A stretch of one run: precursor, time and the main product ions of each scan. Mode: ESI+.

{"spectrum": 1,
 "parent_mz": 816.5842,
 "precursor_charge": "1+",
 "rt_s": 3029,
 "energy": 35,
 "masses": [327.287, 401.394, 527.318, 654.744, 655.399, 798.407, 799.064],
 "heights": [573, 101, 1000, 73, 97, 65, 170]}

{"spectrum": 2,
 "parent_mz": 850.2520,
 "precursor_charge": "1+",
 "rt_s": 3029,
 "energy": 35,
 "masses": [265.266, 267.131, 281.149, 325.086, 327.130, 341.235, 354.977, 356.048, 370.882, 429.101, 430.122, 444.788, 445.796, 502.691, 503.920, 576.521, 577.569, 675.526, 790.993, 814.022, 814.634, 815.477],
 "heights": [104, 157, 608, 61, 81, 223, 1000, 302, 310, 244, 56, 217, 87, 238, 54, 123, 50, 64, 51, 487, 746, 978]}

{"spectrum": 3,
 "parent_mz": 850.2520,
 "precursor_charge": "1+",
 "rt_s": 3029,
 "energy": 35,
 "masses": [269.061, 281.095, 282.239, 283.126, 341.118, 355.075, 356.088, 357.138, 371.015, 371.973, 372.857, 429.055, 430.946, 444.961, 445.674, 447.045, 576.944, 578.061, 814.501, 815.306, 816.018, 816.822],
 "heights": [86, 240, 177, 151, 189, 670, 372, 266, 209, 189, 114, 144, 172, 124, 118, 130, 97, 87, 182, 599, 1000, 554]}

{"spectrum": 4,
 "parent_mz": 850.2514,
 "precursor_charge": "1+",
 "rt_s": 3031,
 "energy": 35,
 "masses": [251.020, 265.017, 267.031, 281.080, 325.070, 341.076, 355.038, 371.001, 428.881, 444.894, 502.870, 519.030, 576.534, 592.559, 813.881, 814.583, 815.502],
 "heights": [39, 55, 199, 342, 79, 131, 1000, 271, 227, 281, 210, 63, 113, 32, 165, 486, 53]}

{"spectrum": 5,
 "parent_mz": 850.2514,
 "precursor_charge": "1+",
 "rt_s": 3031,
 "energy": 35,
 "masses": [249.107, 251.231, 267.040, 281.095, 282.268, 324.948, 341.053, 341.875, 355.067, 356.138, 370.874, 372.050, 429.012, 445.173, 503.010, 504.022, 518.936, 609.346, 799.048, 814.049, 814.870, 815.821],
 "heights": [52, 42, 128, 461, 54, 49, 99, 42, 1000, 216, 178, 96, 280, 73, 120, 51, 87, 42, 71, 360, 791, 217]}

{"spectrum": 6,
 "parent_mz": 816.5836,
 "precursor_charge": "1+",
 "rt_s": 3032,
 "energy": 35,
 "masses": [327.287, 401.301, 527.386, 654.729, 655.409, 798.997],
 "heights": [546, 93, 1000, 42, 94, 209]}

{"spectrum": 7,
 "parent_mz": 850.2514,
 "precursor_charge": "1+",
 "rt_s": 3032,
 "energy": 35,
 "masses": [267.063, 269.056, 281.003, 282.139, 283.204, 298.948, 341.018, 342.147, 355.020, 356.117, 357.134, 371.040, 372.036, 372.866, 429.943, 445.778, 446.951, 517.861, 606.520, 802.869, 815.239, 816.468],
 "heights": [199, 58, 159, 113, 54, 39, 70, 49, 403, 168, 123, 66, 86, 79, 100, 85, 100, 44, 43, 40, 610, 1000]}

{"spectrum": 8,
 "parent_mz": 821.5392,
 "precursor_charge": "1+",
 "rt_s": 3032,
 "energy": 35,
 "masses": [433.318, 495.357, 496.375, 549.361, 550.452, 695.425, 696.578],
 "heights": [35, 1000, 120, 694, 118, 417, 86]}

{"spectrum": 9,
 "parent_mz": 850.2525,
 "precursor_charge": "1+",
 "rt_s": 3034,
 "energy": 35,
 "masses": [249.169, 251.097, 265.062, 267.054, 281.082, 296.919, 325.131, 341.041, 355.027, 371.095, 428.935, 444.884, 502.270, 502.904, 518.742, 575.975, 576.653, 813.566, 814.500, 815.764],
 "heights": [30, 51, 36, 188, 310, 65, 51, 151, 1000, 200, 275, 257, 36, 229, 76, 31, 105, 45, 595, 48]}

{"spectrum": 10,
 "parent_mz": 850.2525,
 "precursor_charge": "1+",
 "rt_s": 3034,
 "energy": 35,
 "masses": [250.951, 265.195, 267.104, 281.231, 282.122, 325.160, 341.133, 355.256, 356.176, 370.935, 429.200, 430.000, 444.841, 445.790, 504.117, 519.053, 519.671, 576.474, 612.072, 814.341, 814.976, 815.606],
 "heights": [194, 101, 98, 382, 82, 136, 172, 1000, 224, 228, 212, 81, 182, 133, 183, 220, 104, 180, 85, 531, 655, 810]}

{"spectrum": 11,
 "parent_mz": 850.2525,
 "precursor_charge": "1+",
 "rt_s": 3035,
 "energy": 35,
 "masses": [266.989, 269.291, 280.920, 282.134, 341.171, 355.126, 356.115, 357.132, 370.988, 372.028, 428.958, 430.095, 445.025, 445.699, 503.494, 519.759, 546.935, 814.854, 815.900, 816.823, 833.558, 834.221],
 "heights": [109, 69, 256, 121, 113, 384, 368, 157, 73, 119, 66, 62, 72, 77, 82, 88, 62, 377, 1000, 269, 70, 68]}

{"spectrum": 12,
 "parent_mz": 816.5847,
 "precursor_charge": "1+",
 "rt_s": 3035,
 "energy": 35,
 "masses": [327.248, 401.262, 527.286, 655.146, 798.898],
 "heights": [533, 106, 1000, 151, 250]}

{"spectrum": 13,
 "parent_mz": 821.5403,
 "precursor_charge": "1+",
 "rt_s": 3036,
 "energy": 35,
 "masses": [327.386, 367.205, 495.323, 496.414, 549.399, 550.383, 695.472, 696.466],
 "heights": [32, 34, 1000, 109, 747, 77, 316, 105]}

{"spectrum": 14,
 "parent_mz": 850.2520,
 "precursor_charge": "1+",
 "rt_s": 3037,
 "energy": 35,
 "masses": [249.168, 251.024, 265.138, 267.012, 281.122, 296.996, 298.796, 325.048, 341.043, 355.089, 370.877, 428.994, 444.907, 502.855, 518.771, 576.579, 813.455, 814.419, 815.829],
 "heights": [50, 44, 34, 149, 365, 33, 35, 76, 166, 1000, 259, 258, 292, 317, 116, 148, 40, 732, 31]}

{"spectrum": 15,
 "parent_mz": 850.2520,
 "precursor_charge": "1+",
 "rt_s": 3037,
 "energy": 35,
 "masses": [266.160, 267.127, 267.949, 281.039, 325.066, 341.236, 355.108, 356.158, 371.041, 372.095, 428.935, 430.031, 444.922, 502.951, 504.179, 518.725, 576.705, 798.561, 805.730, 813.956, 814.702, 815.653],
 "heights": [74, 80, 108, 266, 42, 48, 1000, 166, 221, 58, 189, 55, 203, 192, 45, 140, 77, 42, 51, 151, 658, 729]}

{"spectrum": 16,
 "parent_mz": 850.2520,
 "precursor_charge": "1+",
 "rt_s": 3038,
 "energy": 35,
 "masses": [267.073, 269.014, 280.957, 341.290, 341.995, 355.063, 356.089, 357.096, 370.961, 429.009, 430.391, 444.895, 446.202, 463.060, 503.729, 504.834, 603.395, 791.757, 806.922, 815.208, 815.981, 816.690],
 "heights": [177, 86, 437, 77, 122, 581, 221, 199, 123, 136, 118, 186, 69, 152, 115, 73, 82, 95, 75, 545, 1000, 732]}

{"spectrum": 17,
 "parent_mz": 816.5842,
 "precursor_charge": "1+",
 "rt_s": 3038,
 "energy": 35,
 "masses": [327.243, 401.291, 527.335, 655.082, 798.423, 799.199],
 "heights": [541, 117, 1000, 122, 74, 166]}

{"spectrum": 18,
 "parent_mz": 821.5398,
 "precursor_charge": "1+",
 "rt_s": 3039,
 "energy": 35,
 "masses": [327.315, 495.280, 496.354, 549.329, 550.411, 695.426, 696.468],
 "heights": [34, 1000, 145, 700, 114, 456, 61]}

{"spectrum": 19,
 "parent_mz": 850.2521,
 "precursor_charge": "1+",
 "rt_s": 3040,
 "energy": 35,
 "masses": [249.114, 250.987, 265.073, 266.996, 281.159, 296.873, 325.042, 341.003, 355.045, 370.930, 428.958, 444.851, 502.267, 502.889, 518.632, 576.745, 592.513, 813.430, 814.092, 814.717, 815.743],
 "heights": [41, 42, 41, 165, 344, 57, 83, 172, 1000, 277, 256, 271, 35, 207, 102, 164, 40, 48, 282, 363, 33]}

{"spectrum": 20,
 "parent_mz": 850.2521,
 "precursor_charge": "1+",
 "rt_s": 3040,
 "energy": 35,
 "masses": [251.038, 267.181, 281.039, 282.058, 297.038, 325.214, 341.123, 355.146, 356.167, 370.961, 371.937, 428.891, 444.257, 445.151, 446.051, 502.876, 504.246, 518.939, 576.460, 814.359, 815.045, 815.654],
 "heights": [53, 97, 354, 99, 80, 97, 110, 1000, 310, 173, 114, 196, 54, 141, 89, 249, 65, 62, 80, 868, 272, 464]}

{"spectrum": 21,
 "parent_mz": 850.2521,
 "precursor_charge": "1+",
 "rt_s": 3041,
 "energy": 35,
 "masses": [267.274, 268.193, 281.019, 282.325, 342.171, 354.328, 355.203, 356.181, 357.128, 371.157, 372.997, 428.893, 431.012, 445.219, 447.125, 504.188, 511.334, 623.364, 814.696, 815.720, 816.696, 834.486],
 "heights": [97, 123, 219, 100, 110, 161, 703, 261, 300, 140, 117, 233, 164, 110, 115, 199, 115, 116, 381, 870, 1000, 97]}

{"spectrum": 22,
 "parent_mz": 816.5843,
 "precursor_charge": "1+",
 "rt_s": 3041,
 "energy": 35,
 "masses": [327.370, 401.336, 527.293, 655.237, 799.074],
 "heights": [482, 71, 1000, 103, 181]}

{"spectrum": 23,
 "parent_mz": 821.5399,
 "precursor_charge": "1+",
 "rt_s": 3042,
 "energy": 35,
 "masses": [495.367, 496.298, 549.388, 550.452, 695.439, 696.606],
 "heights": [1000, 88, 593, 100, 386, 64]}

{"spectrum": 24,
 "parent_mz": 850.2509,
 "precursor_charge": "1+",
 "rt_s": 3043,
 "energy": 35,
 "masses": [251.053, 265.150, 267.077, 281.142, 296.933, 325.096, 341.161, 355.034, 370.880, 428.949, 444.354, 444.997, 502.251, 502.853, 518.760, 576.194, 576.841, 813.500, 814.500],
 "heights": [51, 34, 157, 318, 39, 53, 141, 1000, 210, 225, 41, 229, 35, 232, 100, 47, 74, 86, 601]}

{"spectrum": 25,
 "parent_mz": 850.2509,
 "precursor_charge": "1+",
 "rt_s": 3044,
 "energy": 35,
 "masses": [265.209, 267.235, 281.046, 282.249, 326.200, 341.023, 355.190, 356.171, 371.044, 429.075, 430.041, 444.825, 446.068, 502.874, 518.769, 576.577, 577.547, 659.596, 813.206, 814.331, 815.160, 815.832],
 "heights": [103, 114, 365, 64, 84, 256, 1000, 234, 157, 221, 63, 362, 199, 343, 108, 172, 83, 70, 114, 928, 483, 832]}

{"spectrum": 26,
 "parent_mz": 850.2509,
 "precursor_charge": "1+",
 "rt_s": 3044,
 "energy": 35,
 "masses": [266.981, 281.049, 282.187, 283.095, 297.265, 341.228, 355.143, 356.131, 357.076, 372.149, 430.118, 431.003, 445.015, 446.454, 503.012, 503.952, 518.588, 577.519, 578.464, 814.821, 815.580, 816.605],
 "heights": [226, 74, 132, 51, 65, 74, 489, 137, 118, 51, 106, 161, 168, 130, 136, 161, 78, 103, 59, 186, 908, 1000]}

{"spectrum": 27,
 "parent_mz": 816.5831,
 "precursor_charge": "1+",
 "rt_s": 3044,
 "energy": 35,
 "masses": [327.283, 401.288, 527.295, 529.198, 655.148, 799.012],
 "heights": [457, 95, 1000, 30, 148, 202]}

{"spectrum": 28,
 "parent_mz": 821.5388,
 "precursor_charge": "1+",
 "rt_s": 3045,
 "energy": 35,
 "masses": [423.270, 495.294, 496.328, 549.360, 550.437, 695.462, 696.531],
 "heights": [38, 1000, 147, 708, 98, 413, 88]}

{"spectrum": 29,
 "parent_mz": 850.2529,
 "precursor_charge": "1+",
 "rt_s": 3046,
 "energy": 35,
 "masses": [249.083, 251.079, 265.178, 267.031, 281.051, 296.862, 325.031, 341.052, 355.024, 370.960, 429.045, 444.835, 502.795, 518.779, 576.171, 576.813, 813.185, 814.479],
 "heights": [36, 52, 45, 165, 362, 56, 82, 151, 1000, 283, 260, 280, 328, 86, 42, 85, 45, 656]}

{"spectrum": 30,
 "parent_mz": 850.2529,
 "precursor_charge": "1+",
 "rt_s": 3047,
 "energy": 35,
 "masses": [249.180, 250.880, 267.014, 281.000, 325.153, 340.943, 355.040, 356.196, 370.976, 428.832, 430.271, 444.891, 502.232, 502.935, 503.974, 576.762, 577.712, 592.356, 612.544, 813.956, 814.902, 815.767],
 "heights": [32, 56, 119, 175, 48, 89, 906, 128, 255, 150, 63, 293, 59, 187, 41, 37, 40, 32, 32, 305, 1000, 315]}

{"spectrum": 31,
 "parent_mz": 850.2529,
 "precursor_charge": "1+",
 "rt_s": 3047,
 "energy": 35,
 "masses": [249.015, 267.113, 268.095, 280.994, 282.009, 325.050, 342.002, 355.113, 356.171, 357.017, 370.995, 428.908, 430.024, 445.767, 503.854, 578.799, 593.581, 791.661, 800.066, 815.783, 816.546, 833.619],
 "heights": [117, 68, 131, 107, 64, 73, 110, 340, 362, 205, 83, 111, 63, 159, 87, 62, 134, 116, 72, 874, 1000, 116]}

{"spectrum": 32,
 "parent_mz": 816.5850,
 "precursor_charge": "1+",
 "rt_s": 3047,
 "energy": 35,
 "masses": [327.255, 401.233, 527.253, 654.670, 655.376, 798.504, 799.172],
 "heights": [626, 96, 1000, 78, 107, 74, 178]}

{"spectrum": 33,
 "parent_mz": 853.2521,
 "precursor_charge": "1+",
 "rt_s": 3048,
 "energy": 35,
 "masses": [267.185, 270.174, 281.200, 282.015, 283.064, 327.232, 344.927, 355.049, 355.974, 357.190, 358.034, 372.990, 429.180, 488.022, 520.163, 576.819, 767.371, 801.475, 815.130, 816.421, 817.330, 818.156],
 "heights": [111, 166, 154, 233, 174, 149, 107, 509, 145, 673, 309, 225, 102, 112, 193, 143, 159, 138, 326, 880, 1000, 103]}

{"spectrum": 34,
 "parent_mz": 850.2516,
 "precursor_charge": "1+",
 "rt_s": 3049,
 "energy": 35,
 "masses": [251.017, 265.076, 267.047, 281.126, 297.080, 325.096, 341.076, 355.103, 370.894, 428.924, 444.955, 502.936, 519.013, 575.935, 576.682, 813.894, 814.523],
 "heights": [50, 37, 145, 336, 41, 76, 115, 1000, 258, 268, 256, 245, 75, 55, 103, 116, 501]}

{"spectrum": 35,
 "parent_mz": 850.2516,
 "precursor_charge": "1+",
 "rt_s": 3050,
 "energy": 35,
 "masses": [251.128, 266.992, 268.072, 281.153, 296.939, 324.949, 340.928, 355.001, 356.040, 370.981, 428.973, 430.075, 444.892, 445.899, 502.886, 519.436, 576.510, 804.306, 813.863, 814.506, 815.534, 834.550],
 "heights": [115, 159, 119, 279, 52, 79, 189, 1000, 310, 283, 164, 170, 208, 123, 199, 56, 78, 48, 193, 891, 845, 53]}

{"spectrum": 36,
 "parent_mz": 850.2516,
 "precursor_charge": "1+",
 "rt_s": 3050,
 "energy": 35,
 "masses": [267.109, 269.048, 281.098, 341.121, 342.262, 355.128, 356.104, 357.107, 371.026, 372.883, 428.755, 431.210, 445.870, 447.114, 502.897, 504.019, 576.625, 577.664, 800.714, 815.505, 816.643, 833.465],
 "heights": [134, 78, 255, 95, 114, 592, 356, 100, 287, 89, 89, 127, 119, 100, 80, 88, 134, 106, 84, 993, 1000, 112]}

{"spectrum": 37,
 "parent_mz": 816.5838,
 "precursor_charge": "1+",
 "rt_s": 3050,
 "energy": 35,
 "masses": [327.304, 401.296, 527.344, 654.592, 655.354, 799.088],
 "heights": [551, 142, 1000, 31, 134, 195]}

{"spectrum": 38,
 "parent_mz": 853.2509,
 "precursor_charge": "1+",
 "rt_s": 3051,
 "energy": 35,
 "masses": [267.174, 268.056, 282.124, 283.181, 355.139, 356.061, 357.353, 371.184, 383.268, 429.337, 431.079, 446.754, 474.274, 520.055, 595.541, 640.506, 647.310, 778.137, 793.766, 815.917, 816.932, 817.740],
 "heights": [56, 118, 188, 191, 82, 295, 140, 77, 65, 135, 91, 83, 64, 61, 62, 57, 74, 61, 151, 170, 328, 1000]}

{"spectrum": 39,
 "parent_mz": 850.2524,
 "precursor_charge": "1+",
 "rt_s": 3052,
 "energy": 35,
 "masses": [248.919, 250.916, 267.062, 281.079, 296.970, 325.132, 341.182, 355.064, 370.927, 428.923, 444.383, 445.029, 502.841, 518.975, 576.312, 576.971, 592.548, 813.628, 814.463],
 "heights": [38, 49, 147, 314, 50, 75, 164, 1000, 242, 222, 34, 248, 259, 89, 102, 46, 33, 51, 594]}

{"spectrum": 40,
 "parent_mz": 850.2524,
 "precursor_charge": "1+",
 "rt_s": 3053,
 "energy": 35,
 "masses": [249.180, 265.048, 267.006, 281.222, 325.219, 341.109, 355.105, 356.145, 370.972, 429.127, 429.954, 444.947, 502.794, 503.743, 576.480, 577.259, 759.215, 799.883, 813.265, 814.490, 815.406, 816.028],
 "heights": [43, 62, 88, 292, 70, 158, 617, 309, 99, 113, 55, 228, 148, 98, 75, 54, 40, 40, 77, 1000, 398, 43]}

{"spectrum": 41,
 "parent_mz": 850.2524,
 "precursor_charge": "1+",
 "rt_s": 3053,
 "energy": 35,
 "masses": [267.140, 281.147, 282.120, 283.232, 297.220, 325.138, 341.092, 355.023, 355.928, 357.175, 371.005, 371.889, 428.908, 430.176, 445.019, 445.916, 503.700, 504.875, 577.318, 578.599, 815.320, 816.256],
 "heights": [92, 117, 45, 114, 57, 100, 68, 456, 197, 197, 102, 64, 128, 72, 182, 138, 107, 76, 116, 74, 575, 1000]}

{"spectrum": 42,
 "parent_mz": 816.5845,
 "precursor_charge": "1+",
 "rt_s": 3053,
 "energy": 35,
 "masses": [327.290, 401.311, 527.353, 654.901, 655.568, 799.092],
 "heights": [529, 102, 1000, 91, 53, 161]}

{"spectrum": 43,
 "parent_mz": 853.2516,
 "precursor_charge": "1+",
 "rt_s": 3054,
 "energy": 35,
 "masses": [249.230, 253.055, 267.066, 281.085, 282.240, 342.242, 354.991, 356.057, 357.067, 371.044, 428.988, 431.058, 444.835, 503.001, 504.074, 504.884, 505.575, 578.321, 693.099, 799.822, 816.490, 817.416],
 "heights": [76, 119, 98, 184, 152, 111, 305, 194, 131, 82, 201, 129, 86, 84, 117, 147, 114, 56, 115, 108, 977, 1000]}

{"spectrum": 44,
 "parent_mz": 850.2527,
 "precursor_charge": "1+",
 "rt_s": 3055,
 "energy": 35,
 "masses": [251.035, 267.123, 281.148, 296.999, 325.065, 341.017, 355.077, 370.909, 428.964, 444.937, 502.958, 518.876, 576.537, 592.732, 813.565, 814.486, 815.567],
 "heights": [59, 168, 326, 55, 78, 177, 1000, 246, 210, 279, 250, 100, 157, 32, 62, 609, 65]}

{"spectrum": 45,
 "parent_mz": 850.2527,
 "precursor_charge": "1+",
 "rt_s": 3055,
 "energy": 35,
 "masses": [267.166, 268.293, 281.065, 282.107, 325.051, 340.966, 355.053, 356.013, 358.947, 363.154, 370.731, 429.172, 430.232, 444.851, 446.168, 502.838, 518.610, 576.688, 813.806, 814.479, 815.521, 832.406],
 "heights": [223, 69, 352, 174, 74, 122, 598, 278, 49, 41, 126, 47, 87, 228, 68, 165, 61, 115, 74, 636, 1000, 50]}

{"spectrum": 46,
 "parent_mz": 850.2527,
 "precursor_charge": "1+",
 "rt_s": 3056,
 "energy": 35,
 "masses": [267.135, 268.166, 281.163, 282.139, 283.154, 341.192, 355.079, 356.012, 357.086, 370.877, 372.040, 428.897, 444.939, 445.932, 446.955, 502.825, 504.099, 505.151, 814.555, 815.490, 816.395, 833.359],
 "heights": [168, 100, 110, 144, 72, 106, 575, 173, 219, 83, 73, 140, 116, 64, 62, 105, 174, 74, 259, 1000, 699, 51]}

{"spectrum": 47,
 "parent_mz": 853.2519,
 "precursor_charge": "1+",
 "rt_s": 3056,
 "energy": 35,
 "masses": [281.123, 282.135, 324.811, 325.985, 341.237, 342.158, 355.136, 356.274, 357.157, 358.367, 416.280, 429.097, 431.037, 445.183, 494.358, 565.313, 691.577, 754.109, 761.480, 816.789, 817.677, 834.595],
 "heights": [191, 118, 98, 96, 196, 214, 746, 325, 608, 91, 92, 305, 187, 106, 154, 106, 145, 113, 126, 1000, 687, 240]}

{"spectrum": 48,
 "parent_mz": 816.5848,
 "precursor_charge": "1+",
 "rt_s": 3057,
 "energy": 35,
 "masses": [327.275, 401.334, 527.338, 529.220, 637.065, 655.285, 798.922],
 "heights": [496, 92, 1000, 36, 48, 116, 214]}

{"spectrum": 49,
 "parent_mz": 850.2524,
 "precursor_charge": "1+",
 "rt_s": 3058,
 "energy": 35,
 "masses": [249.062, 251.051, 265.107, 267.009, 281.051, 296.997, 325.056, 341.067, 355.088, 371.053, 428.952, 444.852, 502.856, 518.794, 576.535, 813.802, 814.522],
 "heights": [34, 38, 34, 157, 357, 33, 79, 151, 1000, 217, 222, 271, 245, 76, 116, 160, 555]}

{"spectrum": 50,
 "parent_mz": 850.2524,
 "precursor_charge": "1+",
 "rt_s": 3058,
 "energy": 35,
 "masses": [251.137, 266.879, 268.168, 281.111, 282.239, 296.883, 325.022, 341.010, 342.172, 355.107, 356.009, 370.842, 429.165, 444.931, 502.879, 504.006, 518.662, 519.610, 576.810, 814.437, 815.452, 816.166],
 "heights": [76, 203, 36, 347, 56, 49, 63, 160, 46, 584, 118, 158, 139, 278, 131, 176, 95, 39, 37, 1000, 637, 36]}

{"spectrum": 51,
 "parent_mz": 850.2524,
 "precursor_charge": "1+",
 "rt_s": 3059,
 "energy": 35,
 "masses": [249.124, 267.209, 281.178, 282.217, 283.055, 341.069, 342.115, 355.066, 356.172, 357.222, 370.928, 371.939, 372.997, 429.101, 429.951, 444.998, 445.821, 503.004, 799.835, 815.318, 816.428, 833.730],
 "heights": [48, 97, 262, 104, 47, 70, 40, 334, 386, 108, 111, 45, 38, 44, 77, 107, 65, 62, 39, 1000, 772, 44]}

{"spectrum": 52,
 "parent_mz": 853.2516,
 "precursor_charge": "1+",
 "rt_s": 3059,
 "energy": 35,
 "masses": [267.117, 267.963, 325.210, 341.058, 355.043, 356.023, 357.066, 372.076, 373.056, 373.872, 430.180, 431.951, 447.121, 579.093, 683.893, 724.849, 738.991, 807.587, 816.365, 817.470, 818.074, 834.538],
 "heights": [229, 73, 137, 107, 263, 316, 234, 100, 172, 213, 95, 215, 295, 178, 117, 66, 91, 106, 588, 1000, 236, 142]}

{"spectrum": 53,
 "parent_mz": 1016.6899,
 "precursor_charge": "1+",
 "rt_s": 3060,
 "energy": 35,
 "masses": [327.289, 401.310, 526.680, 527.393, 529.083, 601.256, 655.221, 727.325, 729.179, 836.987, 855.192, 998.617, 999.295],
 "heights": [354, 227, 74, 510, 39, 99, 100, 1000, 103, 36, 256, 49, 87]}

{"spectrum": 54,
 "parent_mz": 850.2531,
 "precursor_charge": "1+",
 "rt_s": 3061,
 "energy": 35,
 "masses": [249.068, 251.054, 265.127, 267.061, 281.080, 296.877, 325.039, 341.028, 355.042, 370.904, 428.935, 444.909, 502.859, 518.878, 576.016, 576.784, 592.482, 813.806, 814.539],
 "heights": [38, 39, 34, 162, 357, 58, 80, 133, 1000, 256, 267, 267, 259, 71, 40, 125, 47, 84, 590]}

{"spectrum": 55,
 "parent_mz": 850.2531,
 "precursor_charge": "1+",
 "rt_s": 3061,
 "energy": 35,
 "masses": [251.016, 267.013, 281.184, 282.042, 297.018, 341.089, 355.067, 355.885, 371.054, 415.358, 429.056, 429.935, 444.873, 445.813, 502.769, 504.054, 518.816, 577.863, 746.252, 814.456, 815.493, 832.343],
 "heights": [97, 164, 184, 188, 50, 116, 822, 206, 112, 47, 167, 78, 184, 117, 106, 81, 66, 111, 53, 669, 1000, 60]}

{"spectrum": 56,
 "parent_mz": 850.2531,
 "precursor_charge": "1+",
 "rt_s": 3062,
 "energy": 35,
 "masses": [267.053, 281.046, 282.155, 341.115, 342.086, 342.971, 355.151, 356.132, 357.019, 370.924, 372.004, 428.964, 430.187, 445.358, 446.208, 462.429, 502.988, 504.029, 505.039, 677.584, 815.352, 816.543],
 "heights": [64, 156, 113, 52, 60, 41, 416, 233, 164, 114, 65, 102, 95, 92, 51, 35, 108, 156, 59, 37, 1000, 655]}

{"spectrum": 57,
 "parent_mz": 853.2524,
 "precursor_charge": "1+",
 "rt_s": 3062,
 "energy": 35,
 "masses": [281.138, 325.983, 341.166, 342.033, 355.049, 356.000, 357.201, 358.130, 371.862, 445.963, 446.830, 488.922, 513.443, 532.406, 675.293, 761.156, 764.580, 801.732, 816.234, 817.017, 817.724, 821.423],
 "heights": [216, 107, 144, 115, 536, 588, 351, 254, 157, 130, 326, 201, 154, 106, 191, 122, 140, 241, 1000, 423, 920, 298]}

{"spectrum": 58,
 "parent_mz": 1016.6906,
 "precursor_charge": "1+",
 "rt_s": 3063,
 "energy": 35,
 "masses": [327.303, 401.122, 527.239, 601.394, 655.241, 727.344, 729.259, 837.133, 854.765, 855.405, 999.038],
 "heights": [468, 251, 819, 163, 40, 1000, 58, 37, 33, 210, 118]}

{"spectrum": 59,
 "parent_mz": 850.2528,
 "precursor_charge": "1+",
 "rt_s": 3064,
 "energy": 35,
 "masses": [249.082, 251.112, 267.049, 281.080, 297.028, 325.167, 341.033, 355.039, 370.887, 428.899, 444.979, 502.384, 502.988, 518.975, 576.664, 813.222, 814.493],
 "heights": [35, 52, 144, 360, 54, 66, 145, 1000, 248, 262, 292, 56, 243, 57, 113, 41, 631]}

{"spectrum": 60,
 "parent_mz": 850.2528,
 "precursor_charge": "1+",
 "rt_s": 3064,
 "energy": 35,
 "masses": [251.040, 267.134, 267.958, 281.053, 282.083, 325.024, 341.251, 355.048, 355.960, 370.935, 429.057, 444.918, 445.940, 502.745, 503.798, 518.674, 576.723, 693.592, 798.466, 813.346, 814.680, 815.686],
 "heights": [79, 185, 64, 297, 108, 68, 208, 1000, 252, 405, 224, 254, 159, 154, 77, 60, 61, 66, 84, 295, 942, 845]}

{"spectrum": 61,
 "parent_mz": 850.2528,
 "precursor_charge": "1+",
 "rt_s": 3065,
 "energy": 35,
 "masses": [251.050, 267.219, 268.178, 281.086, 282.183, 341.113, 355.125, 356.079, 357.043, 370.991, 372.023, 373.138, 428.916, 430.145, 431.311, 445.190, 446.037, 503.136, 504.270, 578.472, 815.595, 816.620],
 "heights": [87, 117, 83, 121, 81, 72, 272, 263, 86, 115, 67, 46, 51, 153, 50, 59, 117, 61, 69, 47, 1000, 280]}

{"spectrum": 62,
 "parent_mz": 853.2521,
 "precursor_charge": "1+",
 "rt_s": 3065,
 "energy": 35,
 "masses": [268.109, 281.216, 325.063, 341.135, 354.920, 355.964, 357.110, 372.971, 431.033, 444.763, 446.221, 493.322, 503.935, 505.062, 506.194, 518.697, 577.807, 767.324, 816.099, 817.042, 817.748, 835.527],
 "heights": [100, 103, 133, 147, 379, 341, 141, 153, 399, 177, 153, 105, 145, 352, 150, 175, 335, 157, 641, 1000, 715, 314]}

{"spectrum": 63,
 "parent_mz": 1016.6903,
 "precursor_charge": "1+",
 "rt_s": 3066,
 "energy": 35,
 "masses": [327.352, 401.218, 527.360, 529.109, 601.396, 655.152, 726.798, 727.425, 729.265, 836.959, 855.438, 998.372, 999.142],
 "heights": [471, 320, 689, 40, 123, 60, 81, 1000, 75, 44, 158, 68, 145]}

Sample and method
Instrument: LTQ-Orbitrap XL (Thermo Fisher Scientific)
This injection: blank or medium control
Data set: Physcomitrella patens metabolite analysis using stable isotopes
